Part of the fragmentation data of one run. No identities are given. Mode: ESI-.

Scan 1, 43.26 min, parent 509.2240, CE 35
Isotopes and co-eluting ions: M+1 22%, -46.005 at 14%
347.2800 : 28; 365.3627 : 22; 449.1920 : 22; 463.3155 : 999; 473.2863 : 32; 490.4788 : 51; 491.3600 : 46

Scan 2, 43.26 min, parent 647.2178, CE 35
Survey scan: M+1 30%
341.2091 : 999; 383.1912 : 201; 423.1177 : 55; 427.3606 : 22; 485.2276 : 203; 603.3531 : 29; 629.3482 : 37

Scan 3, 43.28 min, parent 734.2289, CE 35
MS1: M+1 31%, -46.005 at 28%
269.1488 : 485; 270.1172 : 432; 271.0595 : 138; 462.2250 : 94; 463.2404 : 105; 545.1843 : 137; 546.2565 : 256; 547.3964 : 394;
558.2151 : 95; 563.2826 : 150; 564.2386 : 574; 565.3434 : 999; 606.1245 : 806; 607.2665 : 732; 613.2764 : 110; 689.6225 : 92;
715.7162 : 130; 716.5160 : 160

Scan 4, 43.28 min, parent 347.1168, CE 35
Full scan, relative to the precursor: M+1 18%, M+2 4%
155.0999 : 196; 205.2329 : 101; 223.1677 : 54; 267.1529 : 999; 303.2308 : 122; 329.1526 : 162

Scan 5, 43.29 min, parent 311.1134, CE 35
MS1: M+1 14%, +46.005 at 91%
97.0262 : 22; 146.9578 : 999; 169.0117 : 52; 199.2069 : 90; 203.0306 : 24; 221.0773 : 39; 231.0802 : 29; 241.0845 : 28;
249.1423 : 100; 251.0350 : 92; 253.0522 : 31; 265.0060 : 140; 266.8412 : 174; 268.3318 : 89; 269.2111 : 38; 283.0736 : 112;
292.9977 : 385; 296.1285 : 50

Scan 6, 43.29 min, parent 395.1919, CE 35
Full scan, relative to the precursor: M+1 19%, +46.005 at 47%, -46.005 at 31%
125.0988 : 27; 161.0197 : 74; 233.0467 : 42; 263.2379 : 999; 293.2760 : 28; 311.2325 : 25; 334.7865 : 24; 351.1936 : 64;
377.0313 : 32

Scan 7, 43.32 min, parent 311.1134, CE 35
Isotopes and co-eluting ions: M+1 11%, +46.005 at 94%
100.9604 : 36; 147.0620 : 999; 149.1367 : 58; 179.1061 : 146; 183.0343 : 82; 190.8543 : 38; 206.1984 : 188; 209.2550 : 63;
211.2042 : 82; 213.0080 : 47; 231.1685 : 93; 232.8068 : 90; 265.1192 : 179; 267.1333 : 166; 275.0916 : 38; 283.1049 : 599;
293.2316 : 509; 296.1688 : 222

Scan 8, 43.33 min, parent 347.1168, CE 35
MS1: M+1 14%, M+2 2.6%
155.0173 : 182; 205.2033 : 134; 223.1320 : 62; 267.2390 : 999; 303.1840 : 129; 329.1368 : 169

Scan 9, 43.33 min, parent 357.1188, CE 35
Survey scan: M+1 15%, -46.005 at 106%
120.9513 : 79; 150.0729 : 112; 152.9287 : 93; 180.1112 : 117; 193.0579 : 852; 194.0823 : 999; 195.0982 : 512; 228.2293 : 78;
269.0167 : 197; 295.3264 : 117; 297.0932 : 87; 312.3600 : 217; 313.1899 : 288; 325.0023 : 128; 328.3647 : 75; 338.1904 : 212;
339.1566 : 309; 341.1068 : 112

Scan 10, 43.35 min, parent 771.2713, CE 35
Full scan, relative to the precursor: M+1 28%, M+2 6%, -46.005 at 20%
306.2307 : 44; 317.3080 : 37; 371.0153 : 77; 414.9208 : 77; 433.3401 : 134; 464.3305 : 46; 501.0388 : 125; 598.4423 : 64;
642.6517 : 59; 649.1931 : 102; 673.2985 : 42; 683.3516 : 40; 711.1412 : 38; 726.5851 : 999; 727.5649 : 301; 743.7086 : 59;
752.6005 : 97; 753.5482 : 161

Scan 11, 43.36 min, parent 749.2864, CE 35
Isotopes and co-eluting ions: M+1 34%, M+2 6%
349.1163 : 293; 439.4512 : 144; 445.2854 : 148; 563.3091 : 999; 572.5054 : 137; 577.1376 : 117; 586.3867 : 123; 587.3764 : 207;
626.4031 : 151; 633.3392 : 130; 641.4512 : 205; 646.0524 : 133; 659.1511 : 204; 661.0417 : 186; 669.3194 : 121; 704.5938 : 196;
705.3455 : 598; 731.3085 : 349

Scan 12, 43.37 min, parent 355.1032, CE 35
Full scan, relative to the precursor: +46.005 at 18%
176.2036 : 23; 193.0466 : 999; 327.2164 : 40; 337.1797 : 41; 340.0914 : 60

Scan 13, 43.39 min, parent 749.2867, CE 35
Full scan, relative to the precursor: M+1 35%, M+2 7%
269.1850 : 204; 300.1104 : 120; 301.2482 : 78; 409.2779 : 82; 545.1612 : 79; 563.2519 : 999; 567.6743 : 136; 587.3536 : 152;
605.2753 : 70; 615.6739 : 120; 659.5599 : 88; 661.0845 : 75; 662.4407 : 77; 689.2197 : 138; 704.9113 : 87; 705.6754 : 209;
730.1690 : 78; 731.3637 : 233

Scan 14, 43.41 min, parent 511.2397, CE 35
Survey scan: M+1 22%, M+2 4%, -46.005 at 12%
451.3141 : 25; 465.3761 : 999; 493.3299 : 44

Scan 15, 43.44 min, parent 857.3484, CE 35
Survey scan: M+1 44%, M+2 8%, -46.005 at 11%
311.0276 : 36; 347.1946 : 45; 357.3839 : 43; 501.4581 : 34; 519.3785 : 216; 551.4221 : 89; 579.3652 : 38; 592.3942 : 34;
677.7023 : 48; 679.5436 : 70; 681.4075 : 343; 700.3355 : 83; 795.5942 : 39; 797.4004 : 54; 821.3912 : 36; 827.5046 : 84;
838.4323 : 81; 839.4335 : 999

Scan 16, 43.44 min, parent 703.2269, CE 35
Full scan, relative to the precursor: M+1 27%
418.2918 : 103; 508.2588 : 66; 526.4346 : 630; 527.2458 : 81; 545.2667 : 92; 555.1335 : 62; 563.2059 : 198; 564.2144 : 64;
566.5637 : 102; 587.3135 : 113; 599.5070 : 102; 615.5745 : 275; 616.5812 : 103; 623.3058 : 76; 629.2506 : 66; 635.3953 : 120;
684.3349 : 999; 685.3661 : 528

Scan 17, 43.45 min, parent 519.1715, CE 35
185.1069 : 86; 234.1321 : 43; 238.8622 : 44; 279.2161 : 43; 285.1786 : 72; 297.9919 : 75; 299.9667 : 70; 311.0779 : 42;
314.0533 : 314; 315.1425 : 199; 321.2733 : 40; 357.1981 : 458; 387.1378 : 223; 393.1767 : 42; 399.2568 : 71; 445.0263 : 57;
459.2478 : 999; 501.2645 : 391

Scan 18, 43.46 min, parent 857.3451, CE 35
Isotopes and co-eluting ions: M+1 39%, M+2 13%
311.0171 : 75; 347.3210 : 67; 357.3625 : 98; 501.3010 : 69; 519.4382 : 193; 579.5468 : 39; 592.3104 : 59; 681.3975 : 426;
694.0458 : 54; 700.5024 : 83; 767.2894 : 39; 795.4771 : 78; 797.3885 : 56; 812.4578 : 45; 821.4825 : 68; 827.3945 : 77;
838.3125 : 87; 839.4513 : 999

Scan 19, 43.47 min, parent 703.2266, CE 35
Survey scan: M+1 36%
227.2195 : 183; 269.3025 : 125; 336.9196 : 96; 364.3640 : 239; 508.3363 : 107; 525.7344 : 364; 526.5596 : 638; 560.2490 : 110;
563.5410 : 122; 564.4333 : 122; 565.5342 : 95; 605.3057 : 119; 625.1429 : 235; 641.4304 : 139; 642.2571 : 97; 659.4587 : 155;
684.4150 : 999; 685.3990 : 430

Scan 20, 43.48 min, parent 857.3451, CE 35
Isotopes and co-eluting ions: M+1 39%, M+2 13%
310.9310 : 34; 357.4361 : 60; 509.2675 : 34; 519.5148 : 145; 520.4874 : 43; 551.3102 : 81; 579.3469 : 80; 679.7155 : 54;
681.3821 : 326; 682.4782 : 96; 695.6555 : 40; 797.3723 : 43; 798.4030 : 33; 813.1985 : 39; 821.4314 : 34; 827.4514 : 72;
839.4797 : 999; 840.5226 : 372

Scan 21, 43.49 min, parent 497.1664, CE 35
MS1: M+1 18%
153.0215 : 42; 163.0514 : 999; 170.9942 : 72; 177.0780 : 109; 189.1284 : 195; 195.1067 : 163; 213.0551 : 44; 219.1154 : 77;
231.0598 : 74; 237.1051 : 104; 273.0393 : 135; 315.1833 : 76; 325.2274 : 84; 333.2192 : 701; 437.2342 : 72; 451.4828 : 75;
453.2738 : 55; 479.2420 : 782

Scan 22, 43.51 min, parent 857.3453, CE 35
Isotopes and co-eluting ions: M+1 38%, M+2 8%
311.0821 : 88; 357.3194 : 58; 509.3431 : 60; 519.4469 : 160; 520.4245 : 46; 551.4622 : 91; 579.3919 : 67; 635.6303 : 36;
681.4828 : 330; 682.5187 : 85; 695.5226 : 43; 795.3329 : 52; 813.2648 : 46; 821.3284 : 80; 827.4644 : 48; 828.6444 : 61;
839.4958 : 999; 840.5732 : 306

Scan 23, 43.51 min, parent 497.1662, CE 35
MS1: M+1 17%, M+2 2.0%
151.0534 : 28; 163.0048 : 999; 171.0120 : 95; 177.0554 : 54; 189.0696 : 211; 195.0442 : 130; 213.0063 : 43; 219.1338 : 32;
231.0545 : 53; 237.1485 : 87; 254.9554 : 47; 273.0349 : 149; 315.1872 : 71; 325.1249 : 106; 333.2760 : 615; 437.2539 : 45;
451.3127 : 45; 479.2682 : 557

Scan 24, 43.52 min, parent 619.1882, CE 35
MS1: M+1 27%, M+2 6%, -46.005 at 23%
200.8882 : 39; 263.2471 : 82; 335.1405 : 75; 337.1584 : 82; 355.1187 : 35; 417.2024 : 39; 443.2673 : 999; 456.1993 : 43;
524.0402 : 53; 533.3083 : 49; 557.3510 : 66; 559.2277 : 78; 561.4639 : 51; 569.9354 : 216; 583.3419 : 64; 587.3665 : 92;
600.3631 : 191; 601.2880 : 347

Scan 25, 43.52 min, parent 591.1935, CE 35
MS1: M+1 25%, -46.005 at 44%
357.2200 : 29; 392.1024 : 26; 415.3875 : 61; 418.3823 : 44; 424.3246 : 59; 427.3183 : 38; 433.4886 : 28; 445.3309 : 999;
503.3465 : 48; 528.4658 : 26; 529.5894 : 26; 544.2089 : 32; 547.3452 : 43; 548.4947 : 55; 554.7427 : 48; 560.2944 : 102;
572.2642 : 144; 573.4589 : 158

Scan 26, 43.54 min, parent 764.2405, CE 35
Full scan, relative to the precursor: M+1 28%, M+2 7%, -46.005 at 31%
299.1959 : 38; 301.3732 : 26; 538.4489 : 30; 580.9644 : 36; 592.2148 : 96; 596.1890 : 24; 599.4610 : 72; 600.5143 : 30;
632.6326 : 30; 634.1448 : 32; 643.2588 : 68; 664.3311 : 29; 678.0738 : 999; 702.3487 : 37; 719.2183 : 44; 720.3243 : 94;
745.4943 : 94; 746.3788 : 96

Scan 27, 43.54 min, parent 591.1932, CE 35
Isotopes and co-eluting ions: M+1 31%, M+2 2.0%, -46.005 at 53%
297.0888 : 31; 415.2302 : 28; 418.4267 : 23; 427.2290 : 50; 433.4724 : 26; 445.3440 : 999; 471.2434 : 22; 530.3528 : 27;
531.2573 : 29; 547.3589 : 25; 559.1769 : 21; 560.4586 : 25; 572.3560 : 86; 573.4079 : 79

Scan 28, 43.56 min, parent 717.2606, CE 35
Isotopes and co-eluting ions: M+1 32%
249.1855 : 142; 417.2950 : 326; 492.4252 : 264; 494.3970 : 138; 539.0466 : 155; 540.4000 : 310; 541.1443 : 348; 555.2436 : 276;
572.4286 : 187; 580.1752 : 289; 585.2418 : 677; 593.3577 : 725; 641.6664 : 206; 673.5566 : 278; 675.3275 : 144; 687.3592 : 187;
698.4686 : 999; 699.3732 : 505

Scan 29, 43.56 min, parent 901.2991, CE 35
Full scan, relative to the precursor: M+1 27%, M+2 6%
347.0877 : 475; 469.2794 : 372; 531.3995 : 207; 544.6243 : 231; 545.3002 : 999; 563.1749 : 186; 734.3328 : 172; 739.3156 : 194;
806.5905 : 258; 815.3246 : 165; 819.2965 : 167; 839.7368 : 179; 856.3966 : 978; 857.5137 : 855; 880.0814 : 167; 881.2662 : 227;
882.5933 : 414; 883.4547 : 863

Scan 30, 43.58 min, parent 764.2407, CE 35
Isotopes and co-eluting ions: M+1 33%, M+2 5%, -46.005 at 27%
431.2068 : 38; 463.2866 : 31; 528.2576 : 36; 538.2756 : 41; 565.3219 : 32; 588.2266 : 32; 589.0208 : 40; 592.1492 : 164;
597.1450 : 44; 643.3251 : 195; 644.3487 : 30; 676.1989 : 35; 678.0885 : 999; 702.3935 : 93; 719.3798 : 42; 720.3823 : 43;
745.4310 : 90; 746.3893 : 50

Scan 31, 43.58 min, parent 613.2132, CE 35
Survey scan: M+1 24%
399.2455 : 253; 408.1637 : 94; 417.1688 : 619; 437.4019 : 270; 451.2675 : 166; 458.1882 : 196; 473.3262 : 119; 495.3126 : 96;
511.0688 : 203; 525.3170 : 191; 539.2177 : 146; 550.5530 : 85; 553.2122 : 103; 569.2348 : 999; 569.8909 : 107; 594.6636 : 199;
595.4031 : 344; 597.6623 : 101

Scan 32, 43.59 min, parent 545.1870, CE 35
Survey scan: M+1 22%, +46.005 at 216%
159.9107 : 108; 160.8950 : 20; 175.0302 : 738; 177.9373 : 68; 193.0771 : 999; 269.1065 : 84; 351.2966 : 47; 365.2319 : 95;
369.3495 : 26; 383.2176 : 983; 501.5474 : 21

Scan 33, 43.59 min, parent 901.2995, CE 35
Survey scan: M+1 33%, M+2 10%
347.2904 : 593; 469.3008 : 236; 545.2774 : 682; 605.3436 : 120; 687.8989 : 118; 705.6769 : 117; 725.6298 : 151; 738.3867 : 121;
739.4052 : 410; 813.8862 : 150; 815.3175 : 366; 822.0861 : 113; 840.4952 : 172; 856.3537 : 999; 857.3919 : 539; 881.4046 : 111;
882.2346 : 308; 883.4526 : 499

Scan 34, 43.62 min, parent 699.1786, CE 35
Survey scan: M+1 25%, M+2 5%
324.3557 : 55; 361.4079 : 67; 503.4169 : 50; 518.8538 : 44; 521.4167 : 62; 522.4692 : 187; 523.5011 : 165; 537.5827 : 57;
583.6240 : 41; 618.5581 : 54; 636.6037 : 98; 637.4626 : 41; 638.2961 : 69; 666.5168 : 147; 667.5295 : 77; 668.4771 : 125;
680.3787 : 999; 681.4488 : 221

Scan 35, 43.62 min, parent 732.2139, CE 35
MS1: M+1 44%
269.0870 : 382; 347.0798 : 69; 462.2292 : 128; 524.3712 : 76; 545.4404 : 107; 563.3929 : 720; 569.1248 : 107; 604.7668 : 141;
605.4007 : 999; 629.6531 : 51; 645.4974 : 50; 683.4223 : 51; 686.3255 : 69; 687.7448 : 75; 688.4490 : 678; 695.5353 : 93;
713.1264 : 59; 714.3467 : 131

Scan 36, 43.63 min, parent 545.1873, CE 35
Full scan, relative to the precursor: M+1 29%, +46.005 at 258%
159.8920 : 154; 160.9822 : 24; 175.0667 : 688; 178.1131 : 52; 192.9813 : 994; 269.1566 : 91; 365.2336 : 92; 369.2490 : 54;
383.2756 : 999; 413.3515 : 27; 417.2570 : 44; 501.5316 : 30; 527.4058 : 23

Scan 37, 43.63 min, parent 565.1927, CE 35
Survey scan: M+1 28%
269.1736 : 226; 270.1011 : 295; 271.1563 : 182; 323.0520 : 207; 341.4235 : 98; 343.3314 : 203; 357.1523 : 98; 361.3452 : 494;
403.3861 : 384; 430.3350 : 108; 433.3352 : 156; 445.4067 : 99; 447.0480 : 110; 505.4697 : 999; 529.6808 : 166; 545.4796 : 107;
546.4457 : 554; 547.3817 : 752

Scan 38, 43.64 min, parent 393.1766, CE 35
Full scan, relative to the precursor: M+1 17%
179.0969 : 20; 231.2354 : 28; 313.3764 : 47; 317.1979 : 29; 325.3237 : 36; 333.2435 : 32; 345.2485 : 26; 347.2307 : 364;
348.0901 : 47; 349.1768 : 999; 355.1913 : 28; 374.6577 : 30; 375.2898 : 77; 378.3997 : 57

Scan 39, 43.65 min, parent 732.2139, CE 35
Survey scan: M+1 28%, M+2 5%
269.0633 : 185; 298.9459 : 61; 545.1885 : 272; 563.3471 : 519; 570.3515 : 40; 600.4810 : 42; 605.2857 : 285; 617.2414 : 50;
645.5628 : 71; 679.8956 : 75; 683.9952 : 42; 687.3253 : 139; 688.3276 : 999; 696.0151 : 41; 710.5927 : 42; 711.9233 : 40;
713.5497 : 131; 715.6178 : 40

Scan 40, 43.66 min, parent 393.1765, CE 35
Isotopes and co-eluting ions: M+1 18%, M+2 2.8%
161.0042 : 75; 183.1476 : 26; 185.1848 : 32; 300.0462 : 65; 305.1846 : 44; 313.1601 : 56; 320.3131 : 30; 331.2985 : 34;
333.2078 : 66; 345.3693 : 77; 347.1772 : 479; 348.2410 : 40; 349.2805 : 999; 351.2513 : 50; 353.9914 : 27; 354.9746 : 30;
374.3960 : 30; 375.3600 : 174

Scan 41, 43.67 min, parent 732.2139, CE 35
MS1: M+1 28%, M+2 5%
269.1379 : 285; 284.1960 : 241; 299.2443 : 655; 417.2949 : 272; 475.1280 : 185; 546.2700 : 400; 563.2520 : 679; 564.3434 : 738;
589.5057 : 218; 594.3580 : 185; 605.4734 : 382; 606.2828 : 446; 643.3432 : 280; 655.3846 : 219; 673.3702 : 534; 689.3245 : 999;
703.4391 : 288; 715.4328 : 424

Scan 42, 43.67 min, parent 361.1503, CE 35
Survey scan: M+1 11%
155.1262 : 93; 199.0388 : 999; 241.1153 : 76; 271.0858 : 151; 273.2067 : 24; 301.0883 : 280; 331.0897 : 21; 343.2346 : 97

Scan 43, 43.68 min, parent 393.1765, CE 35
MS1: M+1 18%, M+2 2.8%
137.1689 : 62; 161.0184 : 529; 190.9745 : 344; 205.2206 : 89; 215.2492 : 756; 233.0283 : 829; 249.8701 : 80; 263.0771 : 999;
326.2932 : 66; 327.2655 : 80; 335.1551 : 177; 349.0992 : 170; 351.1767 : 509; 364.8109 : 368; 377.2843 : 916

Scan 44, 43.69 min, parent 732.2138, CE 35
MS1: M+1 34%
269.1316 : 999; 284.0979 : 218; 299.2206 : 421; 300.1759 : 403; 399.2722 : 208; 417.0821 : 633; 545.0732 : 195; 563.3818 : 401;
564.3417 : 271; 571.4446 : 176; 593.3993 : 321; 594.3551 : 234; 605.2239 : 700; 606.3814 : 406; 643.4736 : 336; 647.5511 : 189;
689.3727 : 879; 715.4919 : 573

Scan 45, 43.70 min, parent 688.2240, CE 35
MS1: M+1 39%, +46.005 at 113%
269.0520 : 527; 311.1669 : 55; 431.3284 : 25; 443.1900 : 67; 545.2280 : 212; 556.3798 : 250; 563.2789 : 999; 605.1979 : 71

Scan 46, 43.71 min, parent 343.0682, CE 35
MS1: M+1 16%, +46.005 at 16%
102.9813 : 44; 255.1133 : 999; 299.1562 : 515

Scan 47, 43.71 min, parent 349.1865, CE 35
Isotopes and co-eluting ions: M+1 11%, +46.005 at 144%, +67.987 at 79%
145.0859 : 60; 155.1021 : 87; 156.1468 : 55; 187.0496 : 27; 206.2302 : 23; 224.1803 : 22; 241.0897 : 999; 267.2018 : 291;
268.1806 : 375; 269.1140 : 118; 289.1663 : 55; 304.2067 : 49; 305.2618 : 46; 307.1591 : 67; 320.2289 : 133; 321.2792 : 24;
330.1379 : 89; 331.1585 : 93

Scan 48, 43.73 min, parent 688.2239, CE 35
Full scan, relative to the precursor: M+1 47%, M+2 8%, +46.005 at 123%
269.0267 : 562; 311.1248 : 36; 431.2071 : 27; 443.2427 : 67; 538.3765 : 23; 545.2186 : 231; 556.2802 : 250; 563.2382 : 999;
605.3838 : 73

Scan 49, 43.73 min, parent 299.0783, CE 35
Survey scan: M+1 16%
212.0786 : 46; 239.0874 : 579; 240.0782 : 155; 255.1266 : 999; 256.1650 : 45; 257.1641 : 27; 284.0057 : 49

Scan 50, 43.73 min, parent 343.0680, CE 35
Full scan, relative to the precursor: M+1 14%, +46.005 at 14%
102.9373 : 58; 241.1224 : 32; 255.1538 : 999; 299.1592 : 669; 328.1276 : 44

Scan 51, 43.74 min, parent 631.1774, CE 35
251.1806 : 60; 427.3355 : 206; 452.4061 : 50; 453.3646 : 35; 466.3327 : 67; 487.5632 : 117; 488.2902 : 112; 489.2418 : 43;
571.3618 : 63; 573.3539 : 42; 585.1451 : 35; 587.2778 : 70; 588.4055 : 36; 589.4829 : 81; 597.3972 : 58; 602.3041 : 44;
614.2485 : 57; 615.3934 : 999

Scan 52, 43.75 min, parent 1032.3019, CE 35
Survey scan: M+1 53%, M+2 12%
334.2386 : 216; 522.2744 : 249; 596.5679 : 135; 627.1381 : 173; 645.2908 : 251; 683.5296 : 184; 780.4407 : 281; 855.4297 : 702;
856.2366 : 356; 874.1206 : 129; 893.1899 : 999; 937.6516 : 134; 943.4121 : 181; 987.1362 : 293; 988.4862 : 192; 1011.9149 : 259;
1013.5491 : 772; 1014.3995 : 599

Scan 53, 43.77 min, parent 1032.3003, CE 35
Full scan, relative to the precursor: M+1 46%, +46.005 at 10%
449.2896 : 215; 518.4116 : 577; 521.6285 : 155; 532.4008 : 536; 563.3999 : 765; 681.2985 : 147; 683.6617 : 999; 699.4575 : 192;
796.4844 : 553; 820.9263 : 193; 825.4359 : 155; 855.6294 : 679; 988.3358 : 496; 1007.8824 : 305; 1012.2238 : 485; 1013.1611 : 212;
1013.8719 : 437; 1014.6503 : 355

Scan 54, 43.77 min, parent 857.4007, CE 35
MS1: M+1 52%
357.2806 : 74; 501.3408 : 43; 519.4207 : 187; 579.3663 : 37; 663.3563 : 28; 677.5577 : 46; 681.4912 : 391; 693.7849 : 27;
694.7623 : 20; 695.4724 : 27; 768.4395 : 111; 769.4223 : 20; 795.4759 : 26; 797.3786 : 74; 821.3549 : 34; 838.4244 : 47;
839.4761 : 999

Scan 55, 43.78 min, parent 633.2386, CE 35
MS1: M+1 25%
251.2873 : 148; 405.3089 : 75; 427.2989 : 341; 466.3148 : 74; 483.5419 : 130; 487.2480 : 77; 488.1825 : 194; 570.9289 : 98;
572.4261 : 76; 573.5494 : 136; 575.4952 : 151; 576.5607 : 110; 587.3342 : 169; 588.3646 : 167; 589.3375 : 114; 595.2189 : 107;
614.6950 : 134; 615.4634 : 999

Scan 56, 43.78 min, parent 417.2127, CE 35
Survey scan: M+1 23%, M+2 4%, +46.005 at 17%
148.8824 : 129; 160.8757 : 89; 166.9078 : 145; 179.0228 : 129; 196.0709 : 81; 211.0443 : 73; 233.2177 : 153; 237.1274 : 267;
241.0572 : 118; 255.1753 : 201; 293.1106 : 619; 315.0721 : 81; 371.2251 : 124; 373.3298 : 999; 374.0659 : 67; 381.1270 : 113;
385.0139 : 82; 399.1885 : 389

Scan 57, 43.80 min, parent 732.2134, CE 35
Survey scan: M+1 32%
270.2226 : 79; 299.2472 : 66; 341.1603 : 86; 399.1116 : 189; 417.2665 : 315; 425.7924 : 95; 436.2421 : 66; 525.5091 : 86;
558.4852 : 131; 568.5905 : 78; 613.3033 : 212; 617.2820 : 167; 643.3426 : 91; 644.3502 : 77; 672.3350 : 247; 689.1696 : 129;
690.2623 : 656; 716.2473 : 999

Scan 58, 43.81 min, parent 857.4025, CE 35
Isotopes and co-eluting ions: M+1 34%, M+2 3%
357.3917 : 50; 501.4226 : 40; 519.5468 : 134; 663.5894 : 32; 677.3990 : 56; 681.5294 : 487; 695.2510 : 72; 735.5571 : 30;
751.2997 : 33; 768.3798 : 117; 795.4658 : 47; 797.4994 : 93; 813.3298 : 51; 821.2963 : 40; 826.5743 : 28; 838.8857 : 53;
839.4869 : 999; 840.2274 : 50

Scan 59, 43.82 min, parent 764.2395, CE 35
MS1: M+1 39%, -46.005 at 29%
301.1488 : 40; 431.2409 : 36; 473.2612 : 999; 515.2592 : 104; 556.9522 : 47; 595.3043 : 35; 637.1425 : 36; 674.3615 : 60;
675.3533 : 68; 676.7563 : 31; 679.3101 : 27; 703.4909 : 37; 705.1548 : 37; 720.6656 : 50; 721.2787 : 181; 733.2553 : 27;
746.2866 : 34; 747.3559 : 88

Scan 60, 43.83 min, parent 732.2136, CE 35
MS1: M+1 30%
299.0101 : 189; 300.3156 : 224; 301.0460 : 144; 399.1550 : 214; 557.4241 : 257; 571.3489 : 167; 595.4416 : 174; 613.5937 : 206;
638.6212 : 287; 644.1005 : 153; 671.1632 : 151; 672.2148 : 304; 680.6199 : 174; 689.4719 : 259; 690.3740 : 999; 698.6235 : 184;
715.5455 : 328; 716.4208 : 803

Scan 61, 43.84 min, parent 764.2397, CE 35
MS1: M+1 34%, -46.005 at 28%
431.1412 : 56; 473.2210 : 999; 515.2187 : 81; 557.1440 : 23; 566.1226 : 35; 596.0668 : 24; 600.3878 : 23; 603.3672 : 30;
645.3720 : 33; 675.1412 : 32; 679.4206 : 39; 720.7698 : 82; 721.5472 : 45; 747.4639 : 79

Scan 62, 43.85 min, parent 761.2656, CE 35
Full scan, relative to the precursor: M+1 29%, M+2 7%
505.4307 : 39; 553.2631 : 999; 584.4417 : 26; 598.6121 : 23; 599.6406 : 30; 714.7657 : 49; 717.1086 : 51; 724.6785 : 23;
725.4464 : 28; 730.5685 : 22; 742.2197 : 26; 743.3132 : 35

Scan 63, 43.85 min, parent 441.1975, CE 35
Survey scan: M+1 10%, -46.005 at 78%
161.1852 : 187; 217.1631 : 329; 260.9513 : 575; 295.2007 : 284; 301.3752 : 176; 307.1808 : 143; 308.0579 : 189; 309.3650 : 196;
377.1086 : 147; 385.0652 : 132; 395.0299 : 237; 395.9831 : 142; 397.0756 : 459; 398.1207 : 146; 399.4551 : 142; 407.9752 : 258;
420.0067 : 322; 423.3384 : 999

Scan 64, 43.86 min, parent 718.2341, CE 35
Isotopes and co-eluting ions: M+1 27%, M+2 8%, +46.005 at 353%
284.0114 : 362; 299.1011 : 999; 341.1861 : 75; 473.0327 : 31; 575.3273 : 129; 586.0283 : 24; 593.3012 : 566; 635.3271 : 145;
673.3018 : 157; 674.3367 : 30

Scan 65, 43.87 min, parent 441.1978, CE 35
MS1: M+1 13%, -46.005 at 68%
142.9529 : 105; 161.1284 : 97; 217.2640 : 147; 236.2324 : 158; 295.1557 : 107; 308.2432 : 291; 321.2927 : 112; 326.8211 : 139;
350.1396 : 131; 353.1497 : 216; 363.2143 : 100; 389.4354 : 136; 395.0880 : 189; 396.8864 : 104; 412.1559 : 137; 423.1618 : 999;
425.3686 : 631; 426.3662 : 168

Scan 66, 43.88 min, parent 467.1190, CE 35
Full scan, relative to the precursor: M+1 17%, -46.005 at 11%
160.9578 : 29; 286.2787 : 27; 303.3170 : 68; 304.2945 : 123; 305.3193 : 32; 335.2777 : 185; 421.1795 : 999; 422.1515 : 35;
423.2543 : 25; 448.3698 : 91; 449.3609 : 22

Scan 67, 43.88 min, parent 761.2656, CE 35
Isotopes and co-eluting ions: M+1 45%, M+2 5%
553.1760 : 999; 599.2634 : 29; 714.4904 : 83; 715.3001 : 52; 716.5024 : 22; 717.4370 : 81; 743.4184 : 30

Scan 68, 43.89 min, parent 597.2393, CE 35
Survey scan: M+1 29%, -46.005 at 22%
253.0851 : 95; 405.2791 : 105; 413.2948 : 107; 421.3461 : 999; 434.8082 : 133; 439.1111 : 58; 447.3336 : 325; 455.2120 : 312;
457.3863 : 228; 465.4449 : 289; 477.2316 : 127; 488.5460 : 57; 537.3692 : 159; 553.3629 : 220; 561.3342 : 72; 578.6423 : 161;
579.4144 : 951; 587.9488 : 110

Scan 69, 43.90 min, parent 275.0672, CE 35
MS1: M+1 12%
203.1221 : 999; 231.1407 : 107

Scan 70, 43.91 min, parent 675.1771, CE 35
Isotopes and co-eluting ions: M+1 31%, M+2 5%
329.2691 : 275; 335.1188 : 184; 469.3480 : 222; 513.2522 : 490; 535.2643 : 558; 543.4776 : 219; 553.1856 : 904; 554.1057 : 332;
559.4360 : 579; 572.4592 : 332; 613.3956 : 514; 615.3455 : 787; 630.5073 : 503; 632.6617 : 205; 643.4295 : 304; 644.3401 : 450;
656.7455 : 407; 657.5519 : 999

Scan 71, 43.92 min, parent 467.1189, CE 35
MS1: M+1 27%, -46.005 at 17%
286.3077 : 22; 304.3799 : 52; 335.2956 : 150; 421.2063 : 999; 448.3770 : 29

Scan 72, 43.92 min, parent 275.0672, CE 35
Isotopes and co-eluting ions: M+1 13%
203.0514 : 999; 231.1035 : 102

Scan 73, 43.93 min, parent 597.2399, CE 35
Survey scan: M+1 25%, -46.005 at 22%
225.1573 : 74; 399.2261 : 52; 403.3914 : 61; 405.3063 : 45; 419.2294 : 71; 421.2747 : 999; 429.4706 : 48; 435.4529 : 111;
447.4098 : 89; 455.3566 : 217; 457.2885 : 114; 465.2472 : 42; 495.4330 : 43; 508.9258 : 41; 535.4693 : 70; 537.2827 : 40;
578.4674 : 73; 579.4772 : 785

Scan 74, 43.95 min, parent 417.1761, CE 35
149.1451 : 270; 214.8997 : 150; 219.2780 : 174; 235.2356 : 122; 255.0212 : 115; 272.9960 : 168; 285.1684 : 385; 295.0679 : 128;
328.8310 : 171; 337.1241 : 172; 338.0141 : 977; 349.1717 : 374; 353.2347 : 186; 355.1840 : 115; 369.3907 : 271; 373.2069 : 999;
381.0279 : 294; 402.3797 : 133

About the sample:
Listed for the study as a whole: Petroselinum crispum, blank sample
Instrument: LTQ-FT (Thermo Fisher Scientific)
This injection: tissue: shoot; treatment: cultivation shelf grown; cultivar: Paramount
Study: LC-MS analysis of parsley
Accession: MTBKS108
